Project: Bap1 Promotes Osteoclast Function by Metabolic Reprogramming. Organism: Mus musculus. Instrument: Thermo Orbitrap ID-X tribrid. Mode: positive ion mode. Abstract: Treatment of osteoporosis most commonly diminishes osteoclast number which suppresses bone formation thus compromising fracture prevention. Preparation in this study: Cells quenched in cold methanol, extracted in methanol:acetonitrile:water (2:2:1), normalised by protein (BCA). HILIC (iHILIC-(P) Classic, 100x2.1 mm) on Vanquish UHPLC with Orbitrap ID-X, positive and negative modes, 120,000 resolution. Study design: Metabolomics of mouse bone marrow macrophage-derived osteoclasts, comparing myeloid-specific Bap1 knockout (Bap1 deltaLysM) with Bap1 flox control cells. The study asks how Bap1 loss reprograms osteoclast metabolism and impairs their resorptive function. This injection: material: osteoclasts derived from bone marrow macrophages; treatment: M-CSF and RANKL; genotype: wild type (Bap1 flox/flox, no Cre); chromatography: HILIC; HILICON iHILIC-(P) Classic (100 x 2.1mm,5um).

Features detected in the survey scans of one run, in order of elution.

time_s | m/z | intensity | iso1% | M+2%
457 | 329.157 | 6.9e3 | - | -
457 | 143.118 | 6.6e3 | - | -
457 | 197.176 | 6.5e3 | - | -
457 | 313.176 | 5.7e3 | - | -
457 | 122.060 | 4.4e3 | - | -
457 | 147.092 | 4.3e3 | - | -
457 | 721.506 | 4.3e3 | - | -
457 | 295.190 | 4.0e3 | - | -
457 | 262.238 | 3.9e3 | - | -
459 | 427.095 | 1.5e5 | 15 | 10
459 | 486.298 | 8.2e4 | 46 | -
459 | 307.122 | 4.1e4 | 18 | -
459 | 748.045 | 1.3e4 | 104 | -
459 | 109.065 | 6.6e3 | - | -
461 | 484.749 | 2.4e4 | - | -
461 | 738.863 | 1.5e4 | 88 | -
461 | 442.266 | 1.0e4 | - | -
461 | 512.278 | 9.7e3 | - | -
461 | 405.173 | 7.7e3 | - | -
461 | 234.206 | 7.5e3 | - | -
461 | 215.128 | 5.6e3 | - | -
461 | 115.088 | 3.8e3 | - | -
463 | 277.103 | 9.0e4 | 13 | -
463 | 351.213 | 2.6e4 | - | -
463 | 302.054 | 2.1e4 | - | -
463 | 405.199 | 8.6e3 | - | -
463 | 154.061 | 8.4e3 | - | -
463 | 135.066 | 7.8e3 | - | -
463 | 116.090 | 7.4e3 | - | -
463 | 99.044 | 6.6e3 | - | -
463 | 119.086 | 5.7e3 | - | -
463 | 87.067 | 5.3e3 | - | -
463 | 193.108 | 3.8e3 | - | -
465 | 263.087 | 6.0e4 | 11 | -
465 | 654.186 | 3.4e4 | - | -
465 | 327.596 | 1.6e4 | - | -
465 | 91.054 | 1.2e4 | - | -
465 | 285.069 | 7.5e3 | - | -
465 | 330.073 | 7.4e3 | - | -
465 | 283.175 | 5.5e3 | - | -
467 | 91.029 | 6.9e4 | - | -
467 | 808.373 | 3.3e4 | 93 | -
467 | 192.050 | 1.4e4 | - | -
467 | 545.953 | 1.1e4 | - | -
467 | 128.954 | 1.1e4 | - | -
467 | 268.049 | 7.3e3 | - | -
467 | 145.097 | 7.2e3 | - | -
467 | 227.128 | 5.1e3 | - | -
467 | 133.075 | 4.9e3 | - | -
467 | 275.277 | 3.9e3 | - | -
469 | 138.091 | 1.7e5 | - | -
469 | 205.118 | 2.3e4 | - | -
469 | 149.082 | 1.1e4 | - | -
469 | 510.194 | 1.1e4 | - | -
469 | 331.438 | 1.1e4 | - | -
469 | 206.154 | 9.7e3 | - | -
469 | 510.801 | 9.7e3 | - | -
469 | 95.086 | 7.7e3 | - | -
469 | 186.124 | 6.6e3 | - | -
469 | 233.124 | 6.4e3 | - | -
469 | 344.228 | 6.3e3 | - | -
469 | 115.050 | 5.6e3 | - | -
469 | 269.175 | 4.7e3 | - | -
469 | 212.101 | 4.1e3 | - | -
469 | 114.055 | 4.0e3 | - | -
469 | 162.128 | 3.9e3 | - | -
470 | 505.257 | 4.5e4 | 49 | -
470 | 445.738 | 4.4e4 | 57 | -
470 | 249.072 | 3.2e4 | - | -
470 | 142.061 | 2.9e4 | - | -
470 | 851.072 | 2.1e4 | 122 | -
470 | 164.921 | 1.7e4 | - | -
470 | 238.038 | 1.3e4 | - | -
470 | 133.063 | 1.2e4 | - | -
470 | 494.295 | 1.0e4 | - | -
470 | 473.265 | 9.9e3 | - | -
470 | 99.092 | 7.0e3 | - | -
470 | 808.585 | 4.9e3 | - | -
470 | 135.092 | 4.0e3 | - | -
472 | 340.081 | 9.3e4 | - | -
472 | 522.274 | 4.6e4 | 64 | -
472 | 142.939 | 2.7e4 | - | -
472 | 493.306 | 2.0e4 | - | -
472 | 682.886 | 1.8e4 | 64 | -
472 | 683.137 | 1.8e4 | 52 | -
472 | 362.063 | 1.4e4 | - | -
472 | 239.139 | 1.3e4 | - | -
472 | 519.314 | 7.7e3 | - | -
472 | 508.003 | 7.6e3 | - | -
472 | 438.743 | 7.0e3 | - | -
472 | 462.791 | 6.6e3 | - | -
472 | 195.138 | 5.4e3 | - | -
472 | 318.191 | 5.1e3 | - | -
472 | 124.084 | 5.1e3 | - | -
472 | 147.055 | 4.8e3 | - | -
474 | 242.642 | 1.5e5 | 9 | -
474 | 782.907 | 2.4e4 | 50 | -
474 | 174.077 | 1.7e4 | - | -
474 | 262.888 | 1.4e4 | - | -
474 | 89.071 | 7.2e3 | - | -
474 | 305.146 | 6.4e3 | - | -
474 | 162.009 | 5.8e3 | - | -
474 | 259.113 | 5.7e3 | - | -
474 | 156.102 | 5.3e3 | - | -
474 | 291.272 | 3.5e3 | - | -
476 | 327.724 | 2.1e4 | - | -
476 | 272.202 | 2.0e4 | - | -
476 | 690.982 | 9.1e3 | - | -
476 | 177.096 | 8.0e3 | - | -
476 | 337.172 | 7.7e3 | - | -
476 | 494.797 | 6.4e3 | - | -
478 | 948.213 | 8.0e4 | 86 | -
478 | 947.962 | 5.5e4 | 132 | -
478 | 943.808 | 3.2e4 | 143 | -
478 | 758.772 | 1.4e4 | - | -
478 | 318.300 | 1.4e4 | - | -
478 | 319.161 | 1.2e4 | - | -
478 | 758.570 | 1.1e4 | - | -
478 | 467.254 | 1.1e4 | - | -
478 | 684.256 | 9.1e3 | - | -
478 | 100.051 | 8.0e3 | - | -
478 | 444.257 | 7.1e3 | - | -
480 | 590.090 | 6.8e4 | - | -
480 | 262.140 | 6.7e4 | - | -
480 | 484.277 | 4.7e4 | 27 | -
480 | 444.032 | 4.2e4 | - | -
480 | 617.948 | 1.0e4 | - | -
480 | 612.072 | 8.2e3 | - | -
480 | 702.165 | 7.0e3 | - | -
480 | 153.091 | 6.0e3 | - | -
480 | 645.131 | 4.2e3 | - | -
482 | 146.980 | 1.5e5 | - | -
482 | 290.146 | 1.2e5 | 10 | -
482 | 176.093 | 6.6e4 | - | -
482 | 91.029 | 6.4e4 | - | -
482 | 277.103 | 4.3e4 | - | -
482 | 517.602 | 2.8e4 | 78 | -
482 | 259.092 | 2.8e4 | - | -
482 | 693.197 | 2.2e4 | - | -
482 | 479.792 | 2.0e4 | - | -
482 | 443.206 | 1.6e4 | - | -
482 | 428.274 | 1.0e4 | - | -
482 | 131.081 | 6.3e3 | - | -
482 | 173.082 | 4.8e3 | - | -
484 | 263.087 | 7.4e4 | - | -
484 | 124.087 | 6.7e4 | - | -
484 | 309.138 | 3.6e4 | - | -
484 | 188.074 | 3.1e4 | - | -
484 | 498.595 | 1.9e4 | 93 | -
484 | 711.127 | 1.5e4 | - | -
484 | 300.677 | 1.3e4 | - | -
484 | 657.123 | 1.1e4 | - | -
484 | 141.091 | 8.4e3 | - | -
484 | 823.594 | 8.3e3 | - | -
484 | 101.107 | 8.2e3 | - | -
484 | 203.184 | 6.5e3 | - | -
484 | 161.082 | 5.5e3 | - | -
486 | 635.141 | 1.7e5 | 23 | 8
486 | 249.072 | 1.1e5 | 7 | -
486 | 621.310 | 4.8e4 | 62 | -
486 | 245.077 | 4.0e4 | - | -
486 | 478.773 | 2.9e4 | 43 | -
486 | 823.762 | 1.9e4 | - | -
486 | 575.602 | 1.7e4 | - | -
486 | 154.123 | 1.1e4 | - | -
486 | 324.701 | 1.1e4 | 48 | -
486 | 148.087 | 1.1e4 | - | -
486 | 134.045 | 1.1e4 | - | -
486 | 170.063 | 9.9e3 | - | -
486 | 309.166 | 8.9e3 | - | -
486 | 194.118 | 8.6e3 | - | -
486 | 200.176 | 8.1e3 | - | -
486 | 333.213 | 6.0e3 | - | -
486 | 113.060 | 4.9e3 | - | -
487 | 307.083 | 1.4e5 | 20 | -
487 | 68.129 | 1.2e5 | - | -
487 | 484.117 | 3.9e4 | - | -
487 | 479.290 | 3.7e4 | - | -
487 | 367.209 | 3.0e4 | - | -
487 | 426.264 | 2.9e4 | 51 | -
487 | 68.240 | 2.8e4 | - | -
487 | 68.240 | 2.5e4 | - | -
487 | 583.849 | 1.6e4 | 60 | -
487 | 308.081 | 1.5e4 | - | -
487 | 127.087 | 1.5e4 | - | -
487 | 153.289 | 1.3e4 | - | -
487 | 166.086 | 1.2e4 | - | -
487 | 153.291 | 1.1e4 | - | -
487 | 188.128 | 8.7e3 | - | -
487 | 448.782 | 6.9e3 | - | -
487 | 163.098 | 6.4e3 | - | -
487 | 503.904 | 6.0e3 | - | -
489 | 74.096 | 1.2e5 | - | -
489 | 68.128 | 1.1e5 | - | -
489 | 500.607 | 4.1e4 | 69 | -
489 | 213.094 | 7.0e3 | - | -
489 | 126.077 | 6.2e3 | - | -
489 | 102.091 | 5.0e3 | - | -
491 | 472.282 | 9.6e4 | 43 | -
491 | 351.225 | 6.6e4 | 32 | -
